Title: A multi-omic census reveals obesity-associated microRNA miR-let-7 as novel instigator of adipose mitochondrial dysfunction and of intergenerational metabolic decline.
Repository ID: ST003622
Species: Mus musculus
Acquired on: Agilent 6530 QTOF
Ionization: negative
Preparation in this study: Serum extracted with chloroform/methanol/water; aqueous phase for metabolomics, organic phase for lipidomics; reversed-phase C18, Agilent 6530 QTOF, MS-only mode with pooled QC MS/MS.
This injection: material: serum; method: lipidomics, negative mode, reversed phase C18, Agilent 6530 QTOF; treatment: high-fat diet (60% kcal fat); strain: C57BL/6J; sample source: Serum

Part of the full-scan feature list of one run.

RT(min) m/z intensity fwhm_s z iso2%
4.11 423.329 3.2e3 6 1 -
4.11 686.523 3.1e3 5 1 26
4.11 311.174 1.5e3 7 - -
4.11 972.587 1.4e3 4 1 -
4.11 1201.496 1.1e3 4 - -
4.11 448.174 1.1e3 9 - -
4.12 918.614 3.2e3 5 1 20
4.12 1079.682 2.9e3 5 1 -
4.12 1103.529 2.7e3 6 1 -
4.12 1225.740 2.7e3 6 1 37
4.12 101.937 2.1e3 54 - -
4.12 1119.494 1.9e3 5 1 -
4.12 1037.490 1.8e3 5 1 -
4.12 337.229 1.8e3 7 - -
4.12 1015.509 1.6e3 5 1 -
4.12 963.524 1.3e3 6 1 -
4.13 894.578 1.6e3 5 - -
4.14 1185.527 1.5e3 5 - -
4.15 718.547 1.7e3 5 - -
4.15 171.098 1.4e3 12 - -
4.15 933.542 1.3e3 10 1 -
4.15 397.335 2.3e3 34 1 -
4.15 423.148 1.8e3 45 - -
4.15 253.036 1.5e3 23 - -
4.15 375.183 1.2e3 21 - -
4.15 134.048 1.1e3 3 - -
4.16 819.522 2.1e3 8 1 37
4.16 269.097 1.5e3 3 - -
4.16 319.233 1.2e3 25 - -
4.17 432.361 1.8e3 5 - -
4.17 685.519 1.7e3 3 - -
4.17 795.521 1.6e3 11 1 -
4.17 195.086 1.5e3 3 - -
4.17 684.487 1.4e3 7 - -
4.17 735.526 1.1e3 7 - -
4.18 917.550 1.5e3 4 - -
4.19 923.576 2.9e3 7 1 26
4.19 422.140 2.4e3 32 - -
4.19 1005.575 1.6e3 6 - -
4.19 716.525 1.5e3 4 1 -
4.20 941.537 3.6e3 13 1 -
4.20 181.075 1.9e3 30 - -
4.20 887.618 2.7e3 4 1 31
4.20 225.008 2.6e3 15 - -
4.20 306.030 2.2e3 59 - -
4.20 862.547 1.8e3 10 - -
4.20 269.092 1.6e3 23 - -
4.21 337.235 2.0e3 8 - -
4.21 1023.541 1.3e3 14 - -
4.21 377.099 1.1e3 22 - -
4.23 297.090 1.1e3 7 - -
4.24 482.155 1.4e3 28 - -
4.24 341.114 3.0e3 45 - -
4.24 907.535 2.2e3 7 1 -
4.24 1047.544 1.8e3 6 1 -
4.24 983.006 1.1e3 4 - -
4.24 520.912 1.1e3 17 - -
4.25 113.074 3.1e3 23 - -
4.25 827.513 1.3e3 6 1 -
4.26 340.128 1.9e3 47 - -
4.26 401.138 1.7e3 27 - -
4.27 421.160 2.9e3 50 - -
4.28 179.060 2.1e3 53 - -
4.28 712.536 2.0e3 6 1 -
4.29 779.590 2.6e3 7 1 -
4.29 829.568 2.5e3 6 - -
4.29 911.570 1.7e3 5 1 -
4.29 769.505 1.4e3 6 1 -
4.29 335.038 1.3e3 22 - -
4.29 225.011 2.3e3 13 - -
4.29 155.006 1.7e3 20 - -
4.29 475.214 1.5e3 34 - -
4.29 209.010 1.4e3 20 - -
4.29 388.033 1.4e3 17 - -
4.30 495.370 1.6e3 4 1 -
4.30 688.461 1.4e3 6 - -
4.30 441.258 1.3e3 18 - -
4.31 151.002 1.7e3 35 - -
4.31 830.567 1.7e3 6 - -
4.31 499.378 1.4e3 6 - -
4.31 730.545 1.1e3 4 - -
4.32 777.577 3.0e3 5 1 -
4.32 628.498 1.5e3 7 - -
4.32 134.050 1.2e3 26 - -
4.33 847.537 3.2e3 6 - -
4.34 878.620 2.6e3 5 1 -
4.34 197.053 2.0e3 68 - -
4.34 589.458 1.2e3 5 - -
4.34 403.126 1.1e3 23 - -
4.34 233.033 1.9e3 32 - -
4.34 223.145 1.4e3 3 - -
4.34 397.233 1.2e3 5 - -
4.35 616.499 3.6e3 6 1 -
4.36 160.978 1.2e3 35 - -
4.37 804.531 2.3e3 7 1 31
4.37 917.541 1.9e3 5 1 -
4.37 475.211 1.4e3 8 - -
4.37 335.038 1.2e3 6 - -
4.37 378.104 1.2e3 14 - -
4.37 209.007 1.2e3 8 - -
4.38 772.528 1.8e3 9 - -
4.38 195.088 1.5e3 3 - -
4.38 155.031 1.1e3 7 - -
4.38 253.042 1.1e3 4 - -
4.39 253.036 1.3e3 6 - -
4.39 359.002 1.2e3 18 - -
4.39 736.515 1.1e3 3 - -
4.40 785.580 2.3e3 9 - -
4.40 101.006 2.2e3 30 - -
4.40 721.504 1.5e3 6 - -
4.40 203.032 1.3e3 17 - -
4.40 953.536 1.1e3 6 1 -
4.41 767.540 2.8e3 12 - -
4.43 545.017 3.4e3 79 1 -
4.43 786.579 1.4e3 10 - -
4.44 771.529 3.5e3 9 - -
4.44 461.365 3.0e3 5 - -
4.44 393.301 2.3e3 6 - -
4.44 791.545 1.7e3 8 - -
4.44 709.021 1.4e3 28 - -
4.45 874.582 2.3e3 6 1 -
4.45 892.548 1.7e3 4 1 53
4.45 896.568 1.3e3 6 - -
4.45 703.006 1.2e3 49 - -
4.46 897.551 1.3e3 14 - -
4.46 219.009 1.2e3 13 - -
4.47 688.454 2.4e3 6 1 -
4.47 704.452 2.0e3 6 1 -
4.47 217.126 1.6e3 3 - -
4.47 792.545 1.4e3 4 - -
4.48 253.033 1.7e3 8 - -
4.49 160.981 1.2e3 7 - -
4.49 712.921 2.7e3 5 2 -
4.49 373.014 1.8e3 27 - -
4.49 869.553 1.1e3 6 - -
4.49 335.222 1.1e3 35 - -
4.50 913.583 2.5e3 5 1 -
4.50 870.551 1.8e3 7 - -
4.50 121.035 1.8e3 50 - -
4.50 195.086 1.6e3 7 - -
4.50 806.540 1.4e3 8 1 -
4.51 276.993 1.8e3 5 - -
4.51 311.174 1.6e3 6 - -
4.51 423.142 1.4e3 7 - -
4.51 1065.702 1.3e3 5 1 -
4.51 202.036 1.2e3 7 - -
4.52 285.185 1.4e3 28 - -
4.52 983.010 1.3e3 25 - -
4.53 696.542 1.9e3 8 1 -
4.53 337.234 1.9e3 19 - -
4.53 335.040 1.6e3 7 - -
4.53 291.012 2.7e3 28 - -
4.53 375.181 1.9e3 15 - -
4.53 269.095 1.6e3 9 - -
4.53 804.542 1.1e3 6 1 -
4.53 708.451 1.1e3 4 - -
4.54 422.134 2.2e3 4 - -
4.54 419.316 2.1e3 4 - -
4.54 1089.593 2.0e3 5 1 -
4.54 1083.576 2.0e3 5 1 -
4.54 227.204 1.6e3 14 - -
4.54 401.137 1.4e3 3 - -
4.54 171.138 1.3e3 11 - -
4.54 388.034 1.2e3 7 - -
4.55 197.053 1.9e3 14 - -
4.55 269.091 1.7e3 5 - -
4.55 859.547 1.6e3 5 - -
4.55 1165.578 1.4e3 5 1 -
4.55 664.422 1.4e3 6 1 -
4.55 269.247 1.4e3 4 - -
4.55 209.009 1.3e3 9 - -
4.55 874.564 1.2e3 6 - -
4.56 400.150 3.0e3 46 - -
4.56 737.537 2.9e3 5 - -
4.56 756.563 1.9e3 8 1 -
4.56 283.038 1.8e3 15 - -
4.56 819.540 1.6e3 6 1 -
4.56 1171.592 1.2e3 5 1 -
4.57 1452.854 3.6e3 5 1 37
4.57 224.029 2.8e3 72 - -
4.57 520.374 2.6e3 5 1 -
4.57 1001.573 2.4e3 6 1 -
4.57 738.544 2.3e3 4 - -
4.57 225.008 2.2e3 15 - -
4.57 1464.143 2.1e3 4 1 41
4.57 739.538 1.9e3 5 1 -
4.57 792.558 1.3e3 6 1 -
4.58 774.538 2.2e3 7 - -
4.58 155.005 1.9e3 7 - -
4.58 475.214 1.6e3 6 - -
4.58 821.584 1.5e3 5 - -
4.58 219.013 1.3e3 4 - -
4.58 1647.985 1.2e3 145 - -
4.58 523.365 1.1e3 5 - -
4.58 461.366 3.6e3 5 1 -
4.58 860.599 2.3e3 6 - -
4.58 401.142 1.9e3 7 - -
4.59 709.503 2.7e3 5 1 -
4.59 744.562 2.7e3 4 1 -
4.59 684.543 2.4e3 3 1 -
